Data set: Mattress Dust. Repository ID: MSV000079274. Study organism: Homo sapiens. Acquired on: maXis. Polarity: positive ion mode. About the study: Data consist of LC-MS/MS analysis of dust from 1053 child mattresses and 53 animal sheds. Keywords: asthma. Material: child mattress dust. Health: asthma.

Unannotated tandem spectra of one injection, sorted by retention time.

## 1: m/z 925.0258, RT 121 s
mz,intensity
923.015,364
922.009,999
789.989,34
677.970,30

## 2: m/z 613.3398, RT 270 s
mz,intensity
613.341,999
317.065,27
304.050,30
303.047,79

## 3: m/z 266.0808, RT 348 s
mz,intensity
257.006,175
255.008,397
246.073,155
245.075,384
192.102,258
177.102,217
174.091,266
160.973,737
158.976,999
148.076,140
146.096,274
136.076,589
135.067,257
134.060,239
132.057,168
131.049,217
120.081,197
118.064,242

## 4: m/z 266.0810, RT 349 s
mz,intensity
257.004,242
255.008,350
246.074,167
245.075,299
192.101,188
177.103,179
176.106,171
174.090,377
162.090,167
160.974,587
158.977,999
146.096,213
136.075,496
135.068,314
134.060,276
132.056,255
131.048,267
118.065,275

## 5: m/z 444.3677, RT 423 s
mz,intensity
444.366,535
378.164,48
326.276,66
325.273,186
309.271,44
308.266,256
307.262,999
263.236,90
245.225,124
149.132,44
147.117,105
135.116,51
133.102,86
123.117,46
109.100,108
105.070,53
99.044,189
95.085,102

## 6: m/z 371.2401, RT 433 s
mz,intensity
371.238,153
269.264,179
268.263,999
266.244,36
255.252,93
254.247,741
253.215,151

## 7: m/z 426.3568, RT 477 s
mz,intensity
426.357,170
309.271,36
308.266,283
307.263,999
109.101,80
107.084,40
95.086,70

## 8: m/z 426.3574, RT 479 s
mz,intensity
426.356,227
309.268,64
308.265,254
307.262,999
137.134,52
119.087,51
95.084,81

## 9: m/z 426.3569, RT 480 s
mz,intensity
426.358,192
308.265,252
307.263,999
123.119,52
95.087,59

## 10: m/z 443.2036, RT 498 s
mz,intensity
443.205,999
363.245,45
142.938,150

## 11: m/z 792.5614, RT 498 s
mz,intensity
374.349,34
373.349,189
372.347,999
284.266,98
283.263,436

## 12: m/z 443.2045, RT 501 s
mz,intensity
443.204,999
363.310,77
363.245,81
283.258,38
195.122,211
177.112,61
144.935,65
142.938,277
133.087,129

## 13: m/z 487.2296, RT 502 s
mz,intensity
487.230,999
437.189,52
420.183,16
419.175,106
408.278,16
407.273,49
401.164,71
383.277,16
383.157,36
367.279,67
365.145,35
319.218,30
227.197,27
142.938,114

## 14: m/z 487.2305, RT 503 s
mz,intensity
487.231,999
437.186,32
420.174,34
419.173,76
408.276,16
407.272,73
401.163,36
383.275,23
383.155,31
368.283,14
367.281,76
365.141,49
227.201,14
144.934,19
142.937,114
133.085,48

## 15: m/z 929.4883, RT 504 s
mz,intensity
531.255,41
488.231,60
487.230,264
387.298,37
386.296,202
385.292,999

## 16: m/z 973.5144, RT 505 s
mz,intensity
533.254,70
532.259,240
531.257,760
431.326,71
430.321,334
429.317,999
387.295,48
386.293,131
385.291,474

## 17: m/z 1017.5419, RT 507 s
mz,intensity
532.263,45
531.257,176
431.322,50
430.323,280
429.318,999

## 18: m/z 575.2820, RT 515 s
mz,intensity
575.284,999
573.395,72
495.327,64
456.332,26
455.332,86

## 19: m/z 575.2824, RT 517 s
mz,intensity
575.282,999
573.449,31
573.397,80
572.450,73
495.322,49
456.331,37
455.333,94
284.266,54
283.262,175
216.132,66
215.127,260

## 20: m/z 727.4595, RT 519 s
mz,intensity
727.458,999
227.206,41

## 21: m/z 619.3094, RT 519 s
mz,intensity
619.309,999
617.410,99
499.357,89

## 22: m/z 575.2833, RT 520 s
mz,intensity
575.283,999
573.445,26
573.397,41
572.452,31
496.328,24
495.326,43
456.342,27
455.333,107
284.265,45
283.262,207
247.207,20
216.129,33
215.128,162
147.080,17
142.937,21
133.088,20

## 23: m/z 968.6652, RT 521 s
mz,intensity
518.368,74
517.370,127
475.350,70
474.347,260
473.344,999
417.374,70
416.373,256
283.261,59
132.102,37

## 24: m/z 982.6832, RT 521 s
mz,intensity
432.394,45
431.392,298
430.389,999
312.297,71
311.294,287

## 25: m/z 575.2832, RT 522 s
mz,intensity
575.283,999
573.395,36
495.329,21
455.331,108
291.234,22
284.264,54
283.262,95
265.096,18
247.203,24
216.125,24
215.126,61

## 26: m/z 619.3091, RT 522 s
mz,intensity
619.309,999
617.420,43
500.364,30
499.361,90
247.204,13
133.086,11

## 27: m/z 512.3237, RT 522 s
mz,intensity
512.324,999
509.330,72
429.316,49
283.261,162
133.086,45

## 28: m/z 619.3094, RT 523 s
mz,intensity
619.310,999
617.423,26
617.285,7
540.358,11
539.350,14
500.362,25
499.360,73
142.939,7

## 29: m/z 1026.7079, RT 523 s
mz,intensity
432.394,49
431.392,290
430.389,999
312.297,59
311.294,283

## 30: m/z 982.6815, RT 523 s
mz,intensity
432.394,47
431.391,314
430.388,999
312.298,70
311.293,342
